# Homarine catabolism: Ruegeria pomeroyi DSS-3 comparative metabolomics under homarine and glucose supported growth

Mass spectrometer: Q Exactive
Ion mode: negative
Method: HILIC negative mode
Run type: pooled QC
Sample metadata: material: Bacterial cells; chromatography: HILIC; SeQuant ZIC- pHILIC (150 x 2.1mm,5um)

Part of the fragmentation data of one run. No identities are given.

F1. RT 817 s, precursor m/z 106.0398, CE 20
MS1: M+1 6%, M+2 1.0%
64.0181 : 0.12 / 65.0133 : 0.20 / 66.0640 : 0.01 / 69.0182 : 0.01 / 106.0398 : 1.00.

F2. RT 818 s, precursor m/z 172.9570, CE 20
154.9464 : 1.00 / 172.9571 : 0.10.

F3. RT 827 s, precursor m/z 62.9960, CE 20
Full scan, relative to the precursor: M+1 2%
62.9961 : 1.00.

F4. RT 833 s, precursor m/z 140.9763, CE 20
79.9561 : 0.39 / 95.9830 : 1.00 / 140.9764 : 0.21.

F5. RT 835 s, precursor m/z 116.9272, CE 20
73.0282 : 0.01 / 99.9246 : 0.23 / 116.9273 : 1.00.

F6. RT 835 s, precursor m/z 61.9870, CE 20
61.9871 : 1.00 / 61.9951 : 0.18.

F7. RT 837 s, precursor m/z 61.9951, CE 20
61.9871 : 1.00 / 61.9951 : 0.17.

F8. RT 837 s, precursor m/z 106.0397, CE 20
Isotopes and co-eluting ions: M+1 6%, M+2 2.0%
64.0180 : 0.15 / 65.0133 : 0.16 / 106.0399 : 1.00.

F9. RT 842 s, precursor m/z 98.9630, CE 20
81.9519 : 0.33 / 98.9628 : 1.00.

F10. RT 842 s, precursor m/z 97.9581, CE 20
79.9562 : 0.01 / 80.9555 : 0.05 / 81.9519 : 0.01 / 97.9583 : 1.00.

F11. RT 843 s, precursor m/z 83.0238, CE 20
56.1932 : 0.03 / 58.4471 : 0.02 / 59.7373 : 0.02 / 63.4008 : 0.03 / 63.4878 : 0.03 / 66.1275 : 0.03 / 83.0238 : 1.00.

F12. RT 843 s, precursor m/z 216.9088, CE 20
96.9589 : 1.00 / 216.9088 : 0.05.

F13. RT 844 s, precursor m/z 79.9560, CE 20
56.0843 : 0.01 / 79.9561 : 1.00.

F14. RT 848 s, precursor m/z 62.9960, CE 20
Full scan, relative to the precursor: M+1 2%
60.9919 : 0.01 / 62.9961 : 1.00.

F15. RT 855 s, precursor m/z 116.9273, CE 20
73.0283 : 0.02 / 90.0085 : 0.01 / 99.9246 : 0.24 / 116.9273 : 1.00.

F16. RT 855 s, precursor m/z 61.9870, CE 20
61.9871 : 1.00 / 61.9951 : 0.16.

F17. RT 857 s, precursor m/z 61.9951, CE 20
61.9871 : 1.00 / 61.9951 : 0.15.

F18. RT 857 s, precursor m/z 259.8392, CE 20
179.8818 : 1.00 / 259.8394 : 0.32.

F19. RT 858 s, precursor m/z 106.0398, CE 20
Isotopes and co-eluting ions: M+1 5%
50.9391 : 0.01 / 59.9952 : 0.02 / 64.0180 : 0.15 / 65.0133 : 0.20 / 68.8955 : 0.01 / 79.0289 : 0.02 / 79.1056 : 0.01 / 99.8922 : 0.01 / 106.0398 : 1.00.

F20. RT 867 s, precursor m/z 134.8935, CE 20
90.9360 : 0.03 / 99.9245 : 0.03 / 123.9660 : 0.05 / 134.8936 : 1.00.

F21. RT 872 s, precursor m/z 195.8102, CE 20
158.8459 : 0.02 / 160.8412 : 0.88 / 177.8945 : 0.26 / 195.8103 : 1.00.

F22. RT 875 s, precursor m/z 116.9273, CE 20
73.0283 : 0.01 / 99.9246 : 0.24 / 116.9274 : 1.00.

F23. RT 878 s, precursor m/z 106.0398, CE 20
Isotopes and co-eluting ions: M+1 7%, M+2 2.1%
51.8972 : 0.01 / 56.9558 : 0.01 / 59.9952 : 0.01 / 64.0180 : 0.15 / 65.0133 : 0.19 / 68.9404 : 0.01 / 106.0399 : 1.00.

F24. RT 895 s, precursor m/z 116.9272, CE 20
73.0282 : 0.01 / 99.9246 : 0.24 / 116.9274 : 1.00.

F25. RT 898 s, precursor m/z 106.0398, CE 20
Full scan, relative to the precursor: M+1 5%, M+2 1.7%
64.0180 : 0.14 / 65.0133 : 0.16 / 69.0459 : 0.01 / 69.0865 : 0.01 / 96.1172 : 0.01 / 106.0398 : 1.00.

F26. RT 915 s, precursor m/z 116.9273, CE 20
73.0283 : 0.01 / 99.9246 : 0.24 / 116.9274 : 1.00.

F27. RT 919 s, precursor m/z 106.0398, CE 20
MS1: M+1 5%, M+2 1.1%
64.0181 : 0.14 / 65.0133 : 0.19 / 66.1000 : 0.02 / 69.0059 : 0.02 / 69.0367 : 0.02 / 70.9306 : 0.02 / 106.0398 : 1.00.

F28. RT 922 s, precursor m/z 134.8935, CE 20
54.4456 : 0.05 / 58.4089 : 0.05 / 66.2097 : 0.06 / 66.4963 : 0.05 / 66.8330 : 0.05 / 80.3290 : 0.05 / 82.8083 : 0.04 / 107.3919 : 0.05 / 123.2776 : 0.05 / 134.8935 : 1.00.

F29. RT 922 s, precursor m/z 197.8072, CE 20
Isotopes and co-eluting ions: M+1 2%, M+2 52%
93.9110 : 0.69 / 116.9889 : 0.59 / 117.9273 : 1.00 / 123.9606 : 0.67 / 144.1038 : 0.74 / 154.9526 : 0.71 / 173.0416 : 0.57.

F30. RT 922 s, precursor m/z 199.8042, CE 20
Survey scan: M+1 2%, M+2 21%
53.1073 : 0.96 / 61.1400 : 0.89 / 62.6132 : 1.00 / 64.4387 : 0.97 / 79.8585 : 0.93 / 116.5094 : 0.85.

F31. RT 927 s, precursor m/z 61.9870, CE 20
61.9871 : 1.00.

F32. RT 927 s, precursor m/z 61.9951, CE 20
61.9871 : 1.00.

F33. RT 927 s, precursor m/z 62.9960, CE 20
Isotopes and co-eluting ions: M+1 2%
62.9961 : 1.00.

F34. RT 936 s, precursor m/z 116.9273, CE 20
73.0283 : 0.01 / 99.9246 : 0.23 / 116.9274 : 1.00.

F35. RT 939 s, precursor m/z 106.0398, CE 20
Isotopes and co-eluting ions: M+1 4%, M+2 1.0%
59.0561 : 0.02 / 59.9954 : 0.02 / 64.0180 : 0.17 / 65.0133 : 0.19 / 106.0399 : 1.00.

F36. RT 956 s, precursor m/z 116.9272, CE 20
73.0283 : 0.01 / 99.9246 : 0.24 / 116.9273 : 1.00.

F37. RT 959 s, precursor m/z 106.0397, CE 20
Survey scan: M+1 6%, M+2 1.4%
60.9273 : 0.02 / 64.0180 : 0.12 / 64.9811 : 0.02 / 65.0133 : 0.15 / 106.0399 : 1.00.

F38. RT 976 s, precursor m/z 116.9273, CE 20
73.0282 : 0.01 / 99.9246 : 0.25 / 116.9274 : 1.00.

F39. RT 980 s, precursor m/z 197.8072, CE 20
51.5409 : 0.91 / 52.1634 : 0.90 / 56.5183 : 1.00 / 69.2447 : 0.81 / 69.7776 : 0.82 / 75.5798 : 0.86 / 76.6994 : 0.87 / 77.6485 : 0.87 / 83.7609 : 0.89 / 87.6039 : 0.83 / 91.2849 : 0.91 / 95.6926 : 0.80 / 106.2655 : 0.93 / 106.8382 : 0.86 / 111.8940 : 0.84 / 112.6948 : 0.93 / 134.5024 : 0.91 / 165.9678 : 0.92.

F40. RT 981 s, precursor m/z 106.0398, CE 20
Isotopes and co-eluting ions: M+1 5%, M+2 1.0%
62.8853 : 0.02 / 64.0180 : 0.15 / 65.0133 : 0.18 / 101.9149 : 0.02 / 106.0399 : 1.00.

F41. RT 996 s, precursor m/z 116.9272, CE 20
73.0282 : 0.01 / 99.9246 : 0.24 / 116.9273 : 1.00.

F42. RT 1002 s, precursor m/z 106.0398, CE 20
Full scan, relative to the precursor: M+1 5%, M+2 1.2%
64.0180 : 0.14 / 65.0133 : 0.16 / 84.9577 : 0.02 / 106.0398 : 1.00.

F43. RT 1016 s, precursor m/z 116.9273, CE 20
73.0283 : 0.01 / 90.0086 : 0.01 / 99.9246 : 0.25 / 116.9274 : 1.00.

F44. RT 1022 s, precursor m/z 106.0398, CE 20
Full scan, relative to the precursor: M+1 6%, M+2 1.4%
53.0548 : 0.01 / 57.0518 : 0.01 / 64.0180 : 0.14 / 65.0133 : 0.20 / 106.0398 : 1.00.

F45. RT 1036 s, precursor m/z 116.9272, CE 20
73.0282 : 0.01 / 99.9246 : 0.23 / 116.9274 : 1.00.

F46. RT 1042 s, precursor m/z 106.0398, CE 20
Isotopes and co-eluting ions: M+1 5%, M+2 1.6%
52.0226 : 0.01 / 64.0180 : 0.14 / 65.0133 : 0.15 / 82.9915 : 0.01 / 86.0143 : 0.01 / 102.0454 : 0.01 / 106.0398 : 1.00.

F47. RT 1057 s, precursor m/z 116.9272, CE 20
73.0282 : 0.02 / 90.0085 : 0.01 / 99.9245 : 0.23 / 116.9273 : 1.00.

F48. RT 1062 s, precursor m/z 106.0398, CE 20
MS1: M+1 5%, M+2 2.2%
64.0180 : 0.17 / 65.0133 : 0.22 / 106.0398 : 1.00.

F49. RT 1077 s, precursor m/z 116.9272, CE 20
73.0282 : 0.02 / 90.0085 : 0.01 / 99.9246 : 0.23 / 116.9273 : 1.00.

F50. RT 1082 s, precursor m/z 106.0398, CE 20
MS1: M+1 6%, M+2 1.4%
57.9030 : 0.01 / 63.8841 : 0.01 / 63.9182 : 0.01 / 64.0180 : 0.14 / 65.0133 : 0.19 / 76.0059 : 0.01 / 79.0289 : 0.01 / 91.8923 : 0.01 / 106.0399 : 1.00.

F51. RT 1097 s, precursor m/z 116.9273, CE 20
73.0282 : 0.02 / 90.0085 : 0.01 / 99.9246 : 0.23 / 116.9274 : 1.00.

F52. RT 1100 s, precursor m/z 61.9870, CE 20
61.9871 : 1.00.

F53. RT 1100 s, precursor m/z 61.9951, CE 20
61.9871 : 1.00.

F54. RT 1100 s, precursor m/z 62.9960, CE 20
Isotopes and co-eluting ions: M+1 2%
62.9961 : 1.00.

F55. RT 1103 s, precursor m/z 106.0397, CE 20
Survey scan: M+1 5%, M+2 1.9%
59.9953 : 0.02 / 63.9485 : 0.01 / 63.9751 : 0.01 / 64.0180 : 0.12 / 65.0133 : 0.17 / 69.0875 : 0.01 / 75.9848 : 0.01 / 106.0398 : 1.00.

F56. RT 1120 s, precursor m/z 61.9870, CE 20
61.9871 : 1.00 / 61.9951 : 0.13.

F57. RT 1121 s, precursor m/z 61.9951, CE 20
61.9871 : 1.00.

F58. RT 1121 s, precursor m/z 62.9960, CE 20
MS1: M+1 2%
62.9961 : 1.00.

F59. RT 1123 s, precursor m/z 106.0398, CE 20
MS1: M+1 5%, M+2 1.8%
64.0180 : 0.16 / 65.0133 : 0.19 / 106.0398 : 1.00.

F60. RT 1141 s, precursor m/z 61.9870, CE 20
61.9871 : 1.00 / 61.9951 : 0.13.
